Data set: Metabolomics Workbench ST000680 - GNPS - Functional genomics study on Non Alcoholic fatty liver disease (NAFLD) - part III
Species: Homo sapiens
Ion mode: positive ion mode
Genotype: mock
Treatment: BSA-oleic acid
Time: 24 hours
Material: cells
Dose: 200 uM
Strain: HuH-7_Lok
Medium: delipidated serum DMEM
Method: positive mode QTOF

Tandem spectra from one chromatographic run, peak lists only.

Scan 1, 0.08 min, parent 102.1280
#mz	int
60.0454	100
102.1249	63
60.0818	19

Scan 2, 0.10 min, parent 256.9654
#mz	int
173.1275	100
256.9636	72
215.1410	24
131.0827	22
98.9755	14
89.0355	13
59.0627	7
154.9272	6
102.0903	6
240.1572	6

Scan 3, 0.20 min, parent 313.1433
#mz	int
149.0183	100
91.0522	77
205.0789	35
239.0624	5
296.2169	5

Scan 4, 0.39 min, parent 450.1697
#mz	int
351.9130	100
195.9784	75
112.8957	56
292.8771	51
294.8732	35
114.8929	33
193.9898	28
349.9203	23
293.8791	22
191.9802	20

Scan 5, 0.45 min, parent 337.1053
#mz	int
337.1054	100
138.9375	10
238.9131	7
236.9138	7
136.9385	4
255.0975	4
261.9250	2
140.9356	2
239.1147	2
255.0201	2

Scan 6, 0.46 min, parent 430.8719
#mz	int
234.9159	100
332.8943	94
136.9390	69
430.8723	24

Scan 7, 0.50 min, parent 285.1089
#mz	int
285.1075	100
202.9677	18
120.9667	6
267.1956	6
249.1946	5
112.8938	4
267.1730	3
221.1850	3
123.0823	3
197.0641	2

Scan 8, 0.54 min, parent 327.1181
#mz	int
98.9849	100
251.0019	83
174.9915	71
245.1020	13
233.0358	7
267.2054	6
193.0942	4

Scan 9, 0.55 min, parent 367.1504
#mz	int
88.1140	100
322.3137	45
89.1170	36
307.1266	34
285.1175	32
285.0237	29
350.2617	20
280.1045	18
350.2538	16
269.1150	16

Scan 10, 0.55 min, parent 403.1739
#mz	int
119.0490	100
283.1176	82
403.1693	72
265.1058	35
385.1626	18
321.1269	15
305.1386	12
387.1781	12
249.1093	10
267.1307	8

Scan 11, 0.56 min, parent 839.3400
#mz	int
453.1659	100
425.1352	35
839.3384	14

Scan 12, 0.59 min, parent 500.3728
#mz	int
500.3788	100
483.3545	37
86.0725	15
175.1321	8
437.2879	6
117.0919	6
233.1734	4
238.0926	4
86.0989	3
366.1414	3

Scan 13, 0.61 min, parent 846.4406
#mz	int
415.2112	100
432.2379	51
846.4401	24
119.0864	11
281.1387	8

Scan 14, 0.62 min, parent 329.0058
#mz	int
98.9852	100
329.0076	87
252.9983	44
174.9902	44
176.9884	25
250.9964	21
311.1626	5
80.9774	4
293.2556	4
142.0773	4

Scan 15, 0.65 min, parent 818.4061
#mz	int
415.2127	100
432.2371	61
818.4163	42
387.1859	29
404.2075	13
119.0861	8
281.1387	5

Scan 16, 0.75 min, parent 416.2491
#mz	int
119.0862	100
120.0895	65
135.0807	14
136.0840	9
282.1404	6

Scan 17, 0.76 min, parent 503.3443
#mz	int
89.1094	100
88.1139	86
72.0828	50
415.2114	14
119.0852	6
416.2175	5
437.1929	5
89.0740	4

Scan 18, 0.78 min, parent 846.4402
#mz	int
415.2122	100
432.2387	33
846.4421	18
119.0865	9
281.1393	7

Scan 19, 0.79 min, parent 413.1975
#mz	int
413.1979	100
133.0638	60
279.1218	37
396.3059	23
119.0880	9
135.0802	6
284.1666	5
111.0438	4
59.0624	4
395.2935	4

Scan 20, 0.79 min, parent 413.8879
#mz	int
397.2024	100
119.0858	78
263.1264	46
135.0796	23
133.0610	16
279.1213	11
111.0425	9
173.1006	8
107.0874	8
397.2994	7

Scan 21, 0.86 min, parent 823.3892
#mz	int
437.1933	100
453.1658	51
455.1661	51
409.1723	47
454.1662	20
439.2015	10
438.1957	10
454.1898	6
408.1904	6
409.3043	5

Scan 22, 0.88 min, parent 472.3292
#mz	int
472.3238	100
329.1610	14
88.1142	8
197.1144	6
455.3446	6
455.3167	4
265.1371	4
455.2899	4
427.2088	3
413.1926	2

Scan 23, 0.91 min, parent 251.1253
#mz	int
133.0657	100
149.0254	21
105.0699	15
177.0557	10
121.0285	4

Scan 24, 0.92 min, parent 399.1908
#mz	int
399.1945	100
343.1317	91
287.0692	19
119.0862	17
317.1153	14
338.9707	7
227.0469	7
235.1463	5
83.0499	5
250.0925	4

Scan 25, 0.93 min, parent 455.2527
#mz	int
455.2536	100
59.0632	19
453.7195	1
438.3549	1

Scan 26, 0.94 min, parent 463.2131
#mz	int
463.2138	100
59.0639	14
422.1783	5
446.1176	4
184.0735	2
381.1129	1
381.1230	1
262.9913	1
403.1357	1
365.1410	1

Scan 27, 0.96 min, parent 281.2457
#mz	int
151.0264	100
150.0266	66
133.0639	43
149.0222	43
281.2483	20
207.0895	18
135.0817	8
206.0872	7
263.2301	6
121.0294	5

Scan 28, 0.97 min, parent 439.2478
#mz	int
439.2431	100
119.0868	58
261.1104	40
133.0634	14
305.1762	8
379.1424	7
305.1159	6
115.0555	6
394.9216	6
304.1207	5

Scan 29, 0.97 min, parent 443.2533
#mz	int
443.2561	100
59.0623	27
119.0859	12
398.2036	5
301.1387	1
323.2114	1
323.2215	1
263.1277	1
408.2202	1
383.1461	1

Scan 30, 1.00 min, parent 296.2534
#mz	int
149.0234	100
205.0852	19
296.2556	19
279.1595	18

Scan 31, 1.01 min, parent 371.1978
#mz	int
371.1973	100
315.1362	45
268.2622	41
59.0627	36
175.0122	23
275.2798	21
185.1321	18
231.0748	11
353.2086	8
221.1492	8

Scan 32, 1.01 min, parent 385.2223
#mz	int
133.0642	100
251.1278	54
368.2782	11
367.1843	9
235.1311	9
59.0619	7
385.2242	5
105.0732	5
119.0873	4

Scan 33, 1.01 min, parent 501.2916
#mz	int
501.2987	100
59.0623	9
415.1985	8
119.0870	8
102.1306	8
440.9671	6
419.2029	3
86.0949	3
343.2247	3
484.3766	2

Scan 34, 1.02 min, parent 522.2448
#mz	int
505.2199	100
449.1557	88
522.2465	62
393.0861	36
449.1323	26
385.1577	19
105.0691	12
337.0098	10
245.0831	10
244.2554	7

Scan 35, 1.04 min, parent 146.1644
#mz	int
72.0825	100
146.1646	99
112.1126	32
129.1386	23
84.0827	22
58.0678	7
75.0923	5

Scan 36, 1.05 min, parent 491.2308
#mz	int
491.2292	100
59.0637	16
456.2841	10
432.2120	6
135.0753	5
431.0069	5
287.1087	4
133.0700	2
482.8381	1
211.1170	1

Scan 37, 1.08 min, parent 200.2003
#mz	int
98.9758	100
200.2000	76
140.0009	24
159.0331	9
158.9966	9
54.9889	6

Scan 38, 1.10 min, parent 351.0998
#mz	int
351.1008	100
277.0882	11
193.0634	7
259.0706	5
201.1259	5
197.1363	4
277.0707	4
333.2801	4
319.2287	3
268.1611	3

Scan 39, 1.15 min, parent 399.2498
#mz	int
399.2471	100
299.1602	21
199.0732	14
317.1145	8
119.0843	4
264.1317	4
135.0805	4
265.1318	3
338.9695	3
101.0983	2

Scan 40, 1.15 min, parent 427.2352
#mz	int
427.2339	100
59.0637	21
315.1803	6
344.9981	4
298.0613	3
410.1930	2
133.0621	2
383.1709	2
119.0895	2
88.1113	2

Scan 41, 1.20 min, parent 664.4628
#mz	int
664.4609	100
647.4307	11
184.0732	9
277.2222	4
647.4651	2
646.4005	2
566.2988	2
608.4113	1
321.2454	1
89.0607	1

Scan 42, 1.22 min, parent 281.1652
#mz	int
151.0275	100
150.0263	77
149.0234	49
281.1640	25
207.0902	16
206.0880	5
122.0303	4

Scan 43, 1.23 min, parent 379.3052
#mz	int
88.1139	100
214.9527	92
232.0768	76
250.0858	60
89.1173	34
256.9891	31
278.1633	18
209.1252	16
362.2019	16
101.1143	14

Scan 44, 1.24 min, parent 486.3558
#mz	int
486.3560	100
88.1122	32
399.2610	6
469.3633	3
367.2790	3
451.0802	2
213.1078	2
177.1093	2
155.0962	2
433.3043	1

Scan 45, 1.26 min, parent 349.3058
#mz	int
349.3057	100
59.0628	64
247.9528	4
332.2154	3

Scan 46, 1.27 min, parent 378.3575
#mz	int
88.1119	100
378.3601	60
100.1136	16
257.9750	10
256.9583	8
262.0456	8
361.2788	6
83.0862	5
86.0942	4

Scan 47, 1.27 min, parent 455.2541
#mz	int
455.2546	100
59.0629	30
438.3550	16
438.3350	8
283.1698	5
119.0837	5
133.0869	4
89.0596	3
437.3418	3
284.1733	2

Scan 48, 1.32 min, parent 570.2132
#mz	int
431.1489	100
184.0732	8
553.1735	5
105.0344	4

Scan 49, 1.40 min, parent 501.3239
#mz	int
501.3195	100
122.0715	21
380.2628	19
59.0626	7
126.0397	1
330.2062	1

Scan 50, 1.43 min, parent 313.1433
#mz	int
268.2646	100
149.0224	83
91.0540	74
205.0848	31
142.1570	8
65.0418	5
121.0259	5
193.1006	4

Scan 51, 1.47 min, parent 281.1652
#mz	int
151.0275	100
150.0259	82
149.0232	55
281.1636	28
207.0919	17
206.0850	7
122.0310	6

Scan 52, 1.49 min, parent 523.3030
#mz	int
523.2990	100
184.0725	45
185.0744	12
505.3522	7
124.9990	2

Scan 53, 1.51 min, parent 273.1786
#mz	int
273.1806	100
256.2238	30
256.1586	10
256.2596	9
255.2481	6
59.0638	6
185.1344	4
57.0720	3
115.0722	3
169.1998	3

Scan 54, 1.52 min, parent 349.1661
#mz	int
349.1683	100
267.1641	77
308.1882	19
331.2760	11
71.0634	10
149.0233	6
289.1451	6
332.2851	6
285.1758	5
59.0608	5

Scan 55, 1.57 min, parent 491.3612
#mz	int
184.0741	100
431.1633	12
219.1781	11
86.0990	9
202.0548	6
482.8621	5

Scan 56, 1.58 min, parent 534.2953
#mz	int
534.3010	100
475.2199	12
104.1090	2
184.0749	2
162.9508	1
516.3408	1
119.0910	1

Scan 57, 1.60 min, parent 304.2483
#mz	int
199.1686	100
111.1167	85
287.2245	54
304.2491	47
69.0716	32
113.0615	8
262.9832	7
177.1146	5
255.1915	5

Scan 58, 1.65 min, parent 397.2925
#mz	int
277.1983	100
119.0864	64
337.2535	40
133.0645	27
359.3724	24
338.3145	23
232.9871	19
380.2799	18
359.3469	18
121.0632	14

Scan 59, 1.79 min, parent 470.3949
#mz	int
470.3947	100
453.3637	39
285.1737	24
284.1769	13
283.1705	11
453.2232	10
247.1335	10
89.0594	8
133.0875	8
113.0626	8

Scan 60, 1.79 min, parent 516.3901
#mz	int
516.3839	100
499.2740	25
359.2087	14
499.3418	12
499.3636	11
119.0839	9
481.3428	7
395.2694	6
499.3826	6
471.2610	5
